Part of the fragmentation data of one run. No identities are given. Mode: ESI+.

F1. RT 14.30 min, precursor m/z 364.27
156.0519 <12%>,
230.1004 <100%>,
231.0258 <19%>

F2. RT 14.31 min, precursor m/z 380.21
116.0934 <7%>,
117.0494 <2%>,
118.9361 <3%>,
172.0253 <5%>,
190.0511 <26%>,
220.0199 <6%>,
234.0463 <26%>,
276.0932 <100%>,
294.0569 <8%>,
335.0823 <2%>,
338.1028 <56%>,
362.1596 <12%>,
363.0651 <4%>

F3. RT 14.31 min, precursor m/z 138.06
93.9903 <3%>,
95.0534 <23%>,
95.9113 <100%>,
96.8857 <31%>,
109.9922 <27%>,
119.9982 <28%>,
121.0827 <9%>

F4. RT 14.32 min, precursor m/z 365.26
156.0503 <13%>,
156.9965 <8%>,
230.1274 <50%>,
231.0879 <100%>,
232.1118 <60%>,
319.1224 <5%>,
320.2069 <2%>,
329.1201 <5%>,
347.0721 <28%>,
348.1245 <5%>

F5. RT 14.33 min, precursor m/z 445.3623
158.0195 <13%>,
235.2266 <3%>,
270.0703 <7%>,
304.2746 <4%>,
317.3030 <2%>,
318.2172 <2%>,
322.1045 <5%>,
339.1531 <2%>,
345.2500 <2%>,
350.2357 <33%>,
357.2007 <4%>,
368.2563 <66%>,
369.4030 <4%>,
383.1725 <3%>,
385.0055 <3%>,
386.2382 <100%>,
387.0944 <4%>,
398.9814 <5%>,
400.0331 <2%>,
401.1117 <4%>,
403.2310 <2%>,
404.7040 <2%>,
408.8847 <8%>,
409.4255 <2%>,
410.0737 <3%>,
417.1828 <2%>,
427.1234 <59%>,
428.1315 <14%>

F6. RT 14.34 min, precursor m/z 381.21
116.0924 <7%>,
116.9505 <7%>,
119.0376 <3%>,
119.8832 <3%>,
160.9924 <3%>,
172.0635 <2%>,
190.0328 <14%>,
191.2145 <18%>,
220.2562 <3%>,
221.0795 <3%>,
234.0561 <16%>,
235.0945 <20%>,
253.1914 <4%>,
276.1217 <32%>,
277.0836 <100%>,
294.1508 <5%>,
295.2376 <11%>,
297.1311 <5%>,
319.2369 <3%>,
335.0447 <7%>,
336.1278 <3%>,
337.1450 <3%>,
338.1407 <15%>,
339.1081 <64%>,
345.0996 <8%>,
363.0245 <56%>,
364.1394 <5%>

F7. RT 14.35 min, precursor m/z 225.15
81.0244 <2%>,
84.9562 <2%>,
94.9943 <2%>,
97.0898 <2%>,
109.0478 <4%>,
128.0492 <5%>,
130.0968 <3%>,
148.9565 <5%>,
151.0323 <3%>,
153.0271 <2%>,
162.9847 <2%>,
164.9975 <14%>,
167.1922 <9%>,
179.1380 <15%>,
181.0825 <6%>,
183.1230 <10%>,
184.0900 <3%>,
189.1464 <10%>,
193.0694 <3%>,
197.1519 <7%>,
204.2578 <3%>,
206.0048 <3%>,
207.0206 <100%>

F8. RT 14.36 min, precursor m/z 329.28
113.9806 <4%>,
138.1441 <2%>,
156.0760 <100%>,
214.1565 <75%>,
265.2399 <3%>,
269.2355 <2%>,
283.1501 <4%>,
284.0745 <3%>,
297.1095 <2%>,
300.9851 <2%>,
311.1508 <40%>,
312.1273 <4%>

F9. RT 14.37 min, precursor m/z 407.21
267.0834 <2%>,
279.2409 <3%>,
280.1097 <4%>,
282.9234 <3%>,
298.9802 <3%>,
303.2060 <3%>,
307.1280 <2%>,
325.1648 <2%>,
332.9833 <7%>,
335.2588 <2%>,
343.0386 <6%>,
345.0176 <3%>,
347.1056 <3%>,
349.3405 <3%>,
353.1992 <3%>,
361.1550 <11%>,
362.1567 <8%>,
363.0484 <9%>,
364.1820 <3%>,
371.1174 <22%>,
372.2675 <3%>,
379.1742 <5%>,
385.9492 <3%>,
388.2485 <11%>,
389.0914 <100%>,
390.1552 <14%>

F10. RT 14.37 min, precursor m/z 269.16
94.9224 <3%>,
121.1277 <3%>,
132.9337 <3%>,
135.0181 <5%>,
140.9850 <3%>,
147.0852 <7%>,
152.9194 <4%>,
159.1811 <4%>,
160.9885 <4%>,
163.1750 <7%>,
175.1723 <4%>,
177.2224 <6%>,
179.0591 <6%>,
183.0946 <4%>,
187.0178 <3%>,
189.0718 <7%>,
191.1761 <3%>,
193.1871 <3%>,
195.1432 <4%>,
198.9749 <4%>,
201.0072 <9%>,
205.1322 <3%>,
207.0686 <3%>,
209.0924 <8%>,
211.1089 <3%>,
213.0291 <3%>,
217.1475 <3%>,
219.1245 <3%>,
223.1335 <13%>,
224.1966 <3%>,
225.2594 <5%>,
227.1642 <6%>,
233.0726 <9%>,
241.1850 <10%>,
251.0792 <100%>,
252.0511 <5%>

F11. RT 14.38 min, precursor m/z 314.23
100.9506 <7%>,
137.8706 <3%>,
188.2071 <5%>,
199.0224 <2%>,
211.0637 <3%>,
242.2570 <2%>,
251.1592 <4%>,
252.0774 <2%>,
254.2663 <100%>,
255.1694 <5%>,
267.9854 <7%>,
269.0770 <18%>,
270.0771 <4%>,
278.1124 <2%>,
279.1490 <4%>,
282.1988 <7%>,
283.0211 <2%>,
286.0752 <4%>,
287.1225 <2%>,
296.1052 <82%>,
297.0431 <25%>

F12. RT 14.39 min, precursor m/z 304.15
163.0938 <3%>,
187.0802 <4%>,
188.1238 <3%>,
198.2180 <2%>,
199.0232 <3%>,
214.2204 <2%>,
215.1643 <2%>,
216.2095 <5%>,
219.1662 <4%>,
220.0157 <3%>,
225.1679 <2%>,
232.0125 <4%>,
233.1349 <3%>,
234.0062 <2%>,
242.9903 <4%>,
244.1541 <7%>,
247.2168 <8%>,
249.0134 <3%>,
257.1246 <3%>,
258.2510 <14%>,
259.0940 <7%>,
259.9819 <10%>,
261.1815 <6%>,
267.0468 <3%>,
268.2097 <5%>,
269.0688 <4%>,
272.1827 <2%>,
273.0604 <3%>,
276.2437 <3%>,
276.9567 <2%>,
283.2961 <3%>,
285.1605 <12%>,
286.1216 <100%>,
287.0103 <21%>

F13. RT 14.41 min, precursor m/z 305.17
176.8698 <2%>,
187.1293 <2%>,
192.9819 <2%>,
203.1367 <4%>,
227.0924 <5%>,
241.0390 <5%>,
245.0740 <5%>,
246.0967 <2%>,
246.9868 <3%>,
251.1169 <2%>,
259.1658 <11%>,
261.2096 <6%>,
262.1501 <2%>,
269.1595 <11%>,
273.1243 <2%>,
275.0901 <2%>,
277.0410 <5%>,
287.0200 <100%>,
287.9482 <2%>

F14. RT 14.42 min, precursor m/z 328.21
139.0432 <5%>,
155.1525 <10%>,
174.1271 <2%>,
180.1646 <3%>,
200.9811 <3%>,
204.2411 <3%>,
216.0632 <2%>,
222.2117 <4%>,
230.0924 <5%>,
231.9008 <2%>,
240.9718 <2%>,
249.9472 <3%>,
251.0930 <3%>,
251.9499 <2%>,
257.1884 <4%>,
258.2690 <3%>,
265.2278 <14%>,
267.9958 <3%>,
269.1686 <15%>,
270.0399 <4%>,
271.9843 <3%>,
275.0543 <4%>,
282.2072 <12%>,
283.1197 <77%>,
284.0284 <8%>,
286.0914 <6%>,
292.1488 <10%>,
293.0837 <20%>,
296.0876 <5%>,
297.1948 <2%>,
298.7577 <3%>,
300.2658 <10%>,
308.3667 <2%>,
310.0531 <100%>,
311.0722 <39%>,
318.7319 <2%>

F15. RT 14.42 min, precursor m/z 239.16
122.9679 <5%>,
132.9253 <3%>,
151.0987 <6%>,
163.1033 <2%>,
165.1368 <3%>,
169.1025 <3%>,
175.0595 <5%>,
178.9679 <14%>,
181.0389 <4%>,
183.0560 <3%>,
192.9852 <10%>,
195.0547 <3%>,
196.9523 <14%>,
203.0001 <15%>,
206.8442 <4%>,
210.9665 <10%>,
221.0160 <100%>,
222.1497 <11%>

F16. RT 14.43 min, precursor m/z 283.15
134.0440 <2%>,
205.1592 <2%>,
207.0573 <3%>,
219.1109 <2%>,
222.9736 <18%>,
224.9956 <19%>,
237.1198 <7%>,
239.0506 <4%>,
241.0663 <3%>,
247.1443 <8%>,
251.2299 <2%>,
255.0259 <7%>,
264.2456 <5%>,
265.1349 <100%>,
265.9645 <4%>

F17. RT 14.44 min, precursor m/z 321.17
193.0064 <2%>,
201.1523 <3%>,
209.1814 <3%>,
221.0419 <2%>,
228.1711 <2%>,
239.2560 <3%>,
243.1726 <3%>,
245.1148 <3%>,
247.1272 <4%>,
257.1913 <8%>,
259.1227 <2%>,
261.0635 <11%>,
267.1324 <2%>,
275.1475 <18%>,
277.2007 <4%>,
279.0080 <3%>,
285.1074 <15%>,
289.1316 <3%>,
293.0958 <6%>,
303.0786 <100%>,
304.0159 <5%>

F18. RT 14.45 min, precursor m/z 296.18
127.9711 <3%>,
146.0462 <5%>,
159.1571 <2%>,
160.0070 <4%>,
161.1880 <10%>,
168.1291 <4%>,
186.0118 <4%>,
212.1062 <2%>,
222.1034 <3%>,
224.9760 <4%>,
233.0169 <2%>,
236.1063 <100%>,
237.0336 <8%>,
250.0002 <16%>,
251.0504 <13%>,
252.0822 <5%>,
253.0727 <3%>,
253.8417 <5%>,
260.0922 <7%>,
264.0446 <4%>,
264.8650 <4%>,
268.0705 <4%>,
277.0922 <3%>,
278.0343 <51%>,
279.0564 <26%>,
282.0611 <3%>

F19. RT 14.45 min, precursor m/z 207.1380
107.1115 <2%>,
109.0396 <3%>,
121.0662 <4%>,
123.0265 <9%>,
124.9417 <3%>,
134.9388 <3%>,
137.0054 <100%>,
147.0408 <9%>,
149.0629 <31%>,
150.9424 <7%>,
161.0915 <16%>,
163.0985 <4%>,
164.0296 <2%>,
165.0685 <25%>,
171.0504 <6%>,
175.1548 <2%>,
179.1371 <12%>,
189.0879 <63%>,
190.0247 <3%>,
192.1111 <3%>

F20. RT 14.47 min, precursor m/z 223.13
84.9856 <4%>,
120.9816 <6%>,
123.0787 <2%>,
124.9191 <2%>,
134.9946 <5%>,
139.0822 <14%>,
145.1903 <4%>,
147.0461 <3%>,
148.0464 <6%>,
149.0430 <6%>,
151.0945 <3%>,
159.2003 <3%>,
160.9620 <3%>,
163.0277 <21%>,
165.0173 <17%>,
177.0772 <22%>,
178.1173 <3%>,
179.0783 <7%>,
181.0451 <14%>,
182.0548 <3%>,
187.0595 <11%>,
195.0128 <11%>,
204.0778 <2%>,
205.0918 <100%>,
206.0816 <5%>

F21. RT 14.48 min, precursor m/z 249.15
118.8956 <4%>,
144.9280 <3%>,
147.0301 <3%>,
165.1448 <2%>,
175.0737 <3%>,
185.2213 <5%>,
187.0230 <2%>,
189.0496 <9%>,
190.0110 <2%>,
191.0233 <3%>,
192.9795 <3%>,
203.0849 <20%>,
204.9840 <4%>,
207.0095 <10%>,
213.0439 <3%>,
221.1684 <7%>,
231.1000 <100%>,
231.9939 <4%>

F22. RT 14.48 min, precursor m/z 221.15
99.0123 <3%>,
126.9333 <4%>,
133.0515 <5%>,
135.1039 <2%>,
137.0981 <3%>,
151.1540 <2%>,
158.9367 <2%>,
161.0920 <12%>,
163.0467 <2%>,
164.9902 <9%>,
175.0714 <17%>,
176.1138 <2%>,
179.1408 <9%>,
191.1606 <2%>,
193.1469 <8%>,
203.0302 <100%>,
203.9679 <3%>

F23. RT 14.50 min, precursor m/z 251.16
108.9944 <3%>,
123.0195 <5%>,
159.0971 <3%>,
163.0710 <4%>,
175.1774 <2%>,
177.0647 <6%>,
187.0771 <6%>,
189.1265 <4%>,
191.0514 <10%>,
192.8814 <3%>,
195.0302 <2%>,
201.1028 <2%>,
205.1468 <17%>,
207.0243 <4%>,
208.9461 <8%>,
215.0539 <7%>,
218.1161 <2%>,
219.1710 <2%>,
223.0940 <6%>,
233.1055 <100%>,
234.0582 <8%>

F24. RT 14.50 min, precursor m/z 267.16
179.0488 <5%>,
181.0432 <3%>,
189.1923 <3%>,
192.9775 <3%>,
205.1931 <2%>,
207.0838 <5%>,
209.0232 <6%>,
217.2261 <2%>,
218.2172 <2%>,
220.9747 <11%>,
222.0644 <3%>,
224.9536 <4%>,
231.0468 <16%>,
235.0998 <2%>,
238.9920 <10%>,
249.0833 <100%>,
250.1117 <5%>

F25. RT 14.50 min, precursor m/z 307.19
163.1820 <2%>,
176.1368 <2%>,
176.9704 <2%>,
179.0346 <4%>,
204.0497 <3%>,
204.9442 <2%>,
230.9919 <2%>,
233.0732 <3%>,
243.1038 <7%>,
245.1068 <4%>,
247.0890 <6%>,
249.0773 <5%>,
250.8461 <3%>,
261.0643 <14%>,
262.0420 <3%>,
263.0724 <5%>,
265.0240 <3%>,
271.1563 <15%>,
279.1089 <5%>,
288.1376 <7%>,
289.1318 <100%>,
290.1025 <9%>,
292.0484 <2%>

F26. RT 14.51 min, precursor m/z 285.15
123.1184 <3%>,
146.9419 <3%>,
157.0157 <3%>,
158.0717 <3%>,
161.0297 <3%>,
163.0449 <4%>,
165.0769 <3%>,
168.9998 <2%>,
171.0996 <2%>,
177.1670 <5%>,
187.1908 <3%>,
188.9676 <6%>,
191.2347 <3%>,
195.0402 <4%>,
196.1474 <3%>,
197.0611 <4%>,
199.1227 <4%>,
217.0676 <2%>,
221.0367 <3%>,
223.1861 <3%>,
225.0816 <9%>,
225.9090 <3%>,
227.1406 <5%>,
228.7961 <3%>,
237.0561 <3%>,
239.0732 <18%>,
240.2565 <4%>,
241.1483 <10%>,
242.9973 <8%>,
247.2884 <4%>,
249.1199 <11%>,
253.0324 <3%>,
254.0419 <3%>,
257.0819 <13%>,
267.0876 <100%>,
268.1031 <8%>

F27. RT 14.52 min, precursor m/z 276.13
134.1060 <2%>,
158.9319 <2%>,
174.1459 <3%>,
178.1979 <3%>,
190.0731 <2%>,
192.1648 <2%>,
204.0922 <4%>,
205.2239 <3%>,
212.1898 <2%>,
216.1360 <3%>,
217.2229 <3%>,
218.1010 <3%>,
220.1161 <4%>,
230.1488 <21%>,
231.0928 <10%>,
232.1892 <5%>,
233.0807 <3%>,
234.1635 <14%>,
240.1228 <3%>,
244.1561 <5%>,
248.2102 <10%>,
249.2421 <2%>,
257.0562 <7%>,
258.0874 <100%>,
259.0622 <4%>,
261.1133 <3%>

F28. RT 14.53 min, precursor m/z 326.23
101.9278 <2%>,
104.0194 <2%>,
138.0855 <3%>,
174.0607 <4%>,
240.2190 <4%>,
266.1541 <100%>,
269.0778 <2%>,
270.2165 <3%>,
279.9980 <2%>,
280.9206 <3%>,
290.2211 <3%>,
308.1260 <17%>,
309.1557 <7%>

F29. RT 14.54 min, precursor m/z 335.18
205.0693 <3%>,
206.9813 <6%>,
217.2138 <3%>,
233.2497 <2%>,
257.0944 <2%>,
271.0174 <6%>,
273.1975 <2%>,
275.0490 <4%>,
281.2149 <3%>,
289.1359 <11%>,
290.2211 <2%>,
291.2319 <4%>,
299.1893 <18%>,
304.9460 <3%>,
307.2004 <3%>,
317.0808 <100%>,
318.2623 <4%>

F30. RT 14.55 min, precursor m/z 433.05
131.0532 <2%>,
145.0058 <2%>,
196.8869 <2%>,
243.1299 <5%>,
244.1571 <16%>,
258.9962 <4%>,
269.0457 <4%>,
287.0453 <4%>,
288.2794 <3%>,
317.0585 <2%>,
335.2913 <2%>,
351.0083 <4%>,
353.0281 <4%>,
354.9754 <3%>,
359.1655 <4%>,
361.2990 <3%>,
369.0772 <7%>,
371.1206 <8%>,
373.1901 <4%>,
379.0370 <3%>,
386.2713 <6%>,
387.1843 <11%>,
388.0938 <7%>,
389.3088 <4%>,
390.0640 <5%>,
391.3051 <2%>,
392.1454 <2%>,
396.1890 <4%>,
397.1105 <28%>,
405.2080 <6%>,
414.1277 <42%>,
415.1168 <100%>,
416.1784 <3%>

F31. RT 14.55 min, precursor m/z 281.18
152.9847 <2%>,
165.1301 <3%>,
183.0262 <7%>,
193.0900 <2%>,
207.0570 <2%>,
217.0569 <5%>,
219.0671 <3%>,
221.1437 <7%>,
222.0387 <3%>,
223.1169 <2%>,
225.0856 <3%>,
235.1268 <13%>,
236.2741 <3%>,
237.0202 <5%>,
239.1529 <3%>,
245.1405 <15%>,
249.0617 <2%>,
253.0209 <6%>,
263.0886 <100%>,
264.0327 <5%>,
266.0552 <3%>

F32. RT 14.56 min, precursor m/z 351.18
155.0345 <3%>,
205.1026 <2%>,
213.1677 <4%>,
223.1388 <4%>,
245.1143 <4%>,
251.0760 <2%>,
259.1647 <3%>,
263.1546 <3%>,
263.9910 <2%>,
269.0649 <5%>,
271.2395 <2%>,
273.1538 <3%>,
276.9406 <3%>,
287.1895 <7%>,
289.0942 <4%>,
289.9356 <2%>,
291.2320 <7%>,
292.7782 <3%>,
295.0257 <2%>,
297.2605 <4%>,
305.1542 <13%>,
306.1470 <7%>,
307.0107 <4%>,
315.1355 <20%>,
319.1440 <3%>,
323.1753 <4%>,
332.2683 <10%>,
333.0770 <100%>,
334.0375 <13%>

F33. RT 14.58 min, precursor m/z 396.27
159.0850 <2%>,
173.0568 <3%>,
253.1231 <2%>,
260.1938 <10%>,
267.1887 <2%>,
278.1736 <4%>,
288.2180 <5%>,
306.2279 <45%>,
315.1647 <2%>,
324.1838 <100%>,
325.1574 <5%>,
333.0376 <4%>,
350.2925 <21%>,
351.0840 <9%>,
354.2101 <2%>,
360.1893 <3%>,
361.0929 <4%>,
378.1491 <35%>,
378.9538 <19%>

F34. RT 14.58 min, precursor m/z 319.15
189.1474 <2%>,
203.0048 <3%>,
219.0494 <3%>,
230.2737 <3%>,
230.8613 <3%>,
241.2856 <3%>,
245.0303 <4%>,
255.1149 <7%>,
257.1126 <3%>,
259.1800 <9%>,
260.9997 <3%>,
263.1729 <2%>,
265.0911 <2%>,
273.0583 <19%>,
274.2399 <3%>,
275.1703 <4%>,
283.1146 <13%>,
290.9777 <7%>,
301.0057 <100%>

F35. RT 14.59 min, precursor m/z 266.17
124.9931 <3%>,
125.8552 <2%>,
135.1316 <4%>,
145.9134 <4%>,
153.0528 <16%>,
173.9622 <2%>,
182.0389 <3%>,
184.0676 <3%>,
184.9274 <2%>,
192.0876 <7%>,
193.9134 <7%>,
201.9069 <3%>,
203.2200 <3%>,
204.1779 <3%>,
205.2289 <5%>,
206.0273 <14%>,
207.0969 <3%>,
207.9018 <7%>,
210.1423 <3%>,
220.0721 <23%>,
221.0178 <26%>,
222.0183 <23%>,
223.1296 <4%>,
224.1559 <7%>,
230.0849 <14%>,
234.1844 <11%>,
236.2163 <5%>,
238.2426 <24%>,
245.9742 <3%>,
248.0745 <100%>,
249.0076 <19%>,
251.0422 <10%>

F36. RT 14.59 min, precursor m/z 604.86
285.3055 <5%>,
345.0684 <5%>,
368.0655 <8%>,
374.0750 <5%>,
440.2979 <5%>,
457.2074 <5%>,
476.1043 <8%>,
477.0468 <7%>,
477.8875 <4%>,
480.9969 <5%>,
490.5027 <4%>,
506.3301 <5%>,
515.3049 <6%>,
519.2868 <4%>,
523.1342 <9%>,
525.2996 <4%>,
533.2604 <6%>,
540.4048 <7%>,
540.9653 <5%>,
542.5071 <4%>,
543.6682 <5%>,
550.3113 <5%>,
551.2892 <9%>,
557.7803 <5%>,
558.4609 <8%>,
559.2460 <7%>,
560.2446 <10%>,
561.1694 <13%>,
562.3262 <4%>,
568.1969 <10%>,
568.7198 <16%>,
569.2347 <20%>,
586.1224 <97%>,
587.0937 <100%>,
590.0142 <5%>,
595.2704 <7%>

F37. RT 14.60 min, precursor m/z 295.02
106.9626 <4%>,
121.0170 <3%>,
130.9167 <5%>,
149.0182 <7%>,
167.0635 <10%>,
203.1440 <2%>,
220.1900 <2%>,
221.0342 <3%>,
230.9908 <3%>,
232.8730 <3%>,
234.9810 <6%>,
236.9444 <14%>,
239.2119 <2%>,
249.1084 <12%>,
250.0125 <2%>,
251.1859 <3%>,
253.1011 <6%>,
259.1991 <13%>,
263.2182 <2%>,
266.0786 <2%>,
267.0883 <7%>,
276.1457 <21%>,
277.0080 <100%>,
278.0438 <2%>

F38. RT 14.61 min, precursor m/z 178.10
54.8995 <2%>,
69.0089 <9%>,
71.9330 <2%>,
80.9120 <6%>,
82.9550 <21%>,
86.0192 <2%>,
87.8773 <9%>,
96.9637 <89%>,
99.9217 <9%>,
104.9189 <3%>,
106.8773 <11%>,
124.0809 <5%>,
124.9674 <100%>,
132.1293 <3%>,
136.1660 <5%>,
142.0647 <37%>,
159.9011 <6%>,
161.1214 <3%>

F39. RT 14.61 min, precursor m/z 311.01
119.0649 <5%>,
146.9557 <12%>,
151.1546 <3%>,
164.9064 <11%>,
184.2135 <2%>,
212.2390 <2%>,
221.1530 <3%>,
229.1265 <2%>,
235.1250 <3%>,
237.2058 <4%>,
241.0759 <3%>,
246.9499 <5%>,
248.9698 <5%>,
250.2921 <6%>,
251.0939 <22%>,
253.0490 <3%>,
265.0918 <18%>,
265.9927 <5%>,
267.1596 <7%>,
269.2489 <2%>,
275.2274 <12%>,
279.1678 <8%>,
281.3157 <4%>,
282.1664 <2%>,
283.2778 <9%>,
292.2870 <13%>,
293.0352 <100%>,
293.9116 <4%>,
302.8336 <3%>

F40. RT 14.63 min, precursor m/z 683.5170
210.2280 <4%>,
232.1025 <3%>,
329.6628 <4%>,
339.2979 <36%>,
345.2701 <46%>,
347.0846 <2%>,
353.1369 <3%>,
387.0638 <4%>,
413.0743 <2%>,
415.1629 <2%>,
435.0601 <3%>,
452.3001 <100%>,
472.3582 <19%>,
555.0685 <9%>,
556.2651 <7%>,
556.8663 <3%>,
568.2963 <3%>,
569.3488 <3%>,
601.0881 <4%>,
603.4836 <4%>,
617.5653 <3%>,
621.3481 <3%>,
637.2084 <2%>,
639.3021 <31%>,
642.3013 <3%>,
646.6122 <3%>,
647.2697 <16%>,
648.0090 <5%>,
649.8376 <3%>,
651.0874 <3%>,
655.1508 <3%>,
661.5969 <3%>,
664.5278 <12%>,
665.1282 <70%>,
666.1284 <34%>,
674.1646 <4%>

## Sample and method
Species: Spheciospongia vesparium
Mass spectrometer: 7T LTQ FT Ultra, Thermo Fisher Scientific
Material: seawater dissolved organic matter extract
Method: reverse phase LC, positive ESI, FT-ICR
Treatment: exhalent seawater
Setting: near-shore hard bottom reef
Data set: MetaboLights MTBLS281 - GNPS Sponge exhalent seawater contains a unique chemical profile of dissolved organic matter
Tags: Coral reef sea water
